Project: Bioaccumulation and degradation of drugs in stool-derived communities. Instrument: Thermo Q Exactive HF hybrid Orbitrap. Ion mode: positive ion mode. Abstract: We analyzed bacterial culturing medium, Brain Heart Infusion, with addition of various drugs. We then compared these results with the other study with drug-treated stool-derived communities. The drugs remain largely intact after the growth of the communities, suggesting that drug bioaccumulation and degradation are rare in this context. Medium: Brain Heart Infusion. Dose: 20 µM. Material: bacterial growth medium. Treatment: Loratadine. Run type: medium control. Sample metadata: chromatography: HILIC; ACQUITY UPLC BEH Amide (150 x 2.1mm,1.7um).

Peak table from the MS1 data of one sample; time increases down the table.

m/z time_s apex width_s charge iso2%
214.0896 20 1.2e8 1 1 4
141.9586 20 1.0e8 1 1 3
113.9639 20 3.1e7 2 1 2
114.0915 20 1.9e7 1 1 -
97.9691 20 1.4e7 1 1 -
103.9559 20 1.4e7 1 - -
121.9663 20 1.2e7 1 - -
116.1072 20 6.6e6 1 - -
105.9540 20 6.5e6 1 - -
139.9633 20 6.1e6 2 - -
123.9645 20 5.0e6 1 - -
144.9821 21 1.7e8 1 1 44
182.9852 21 1.2e8 7 1 13
287.8889 21 2.9e7 2 1 7
159.9692 21 2.1e7 2 1 5
305.8994 21 1.3e7 2 1 10
118.0864 21 7.9e6 1 - -
359.8187 21 4.5e6 2 - -
328.9155 21 2.2e7 3 1 13
163.1329 21 8.7e6 14 1 -
180.9898 21 7.5e6 7 - -
186.9810 21 6.3e6 6 1 14
139.9879 21 5.3e6 6 - -
138.9954 22 1.1e7 7 - -
385.2455 23 1.5e7 2 1 8
459.2401 24 4.6e6 2 1 -
95.7867 24 1.4e7 2 - -
405.1339 24 7.0e6 2 - -
403.1586 24 6.1e6 2 1 28
431.2088 24 5.6e6 2 - -
383.1520 25 1.4e9 2 1 31
137.1074 25 1.5e7 2 - -
95.7886 25 1.1e7 2 - -
483.0769 25 7.4e6 2 1 -
199.1126 25 5.8e6 2 - -
96.2859 25 4.9e6 2 - -
390.3216 25 4.7e6 2 1 -
432.2382 25 4.3e7 2 1 -
415.2118 25 2.0e7 2 1 -
460.2697 25 1.5e7 2 - -
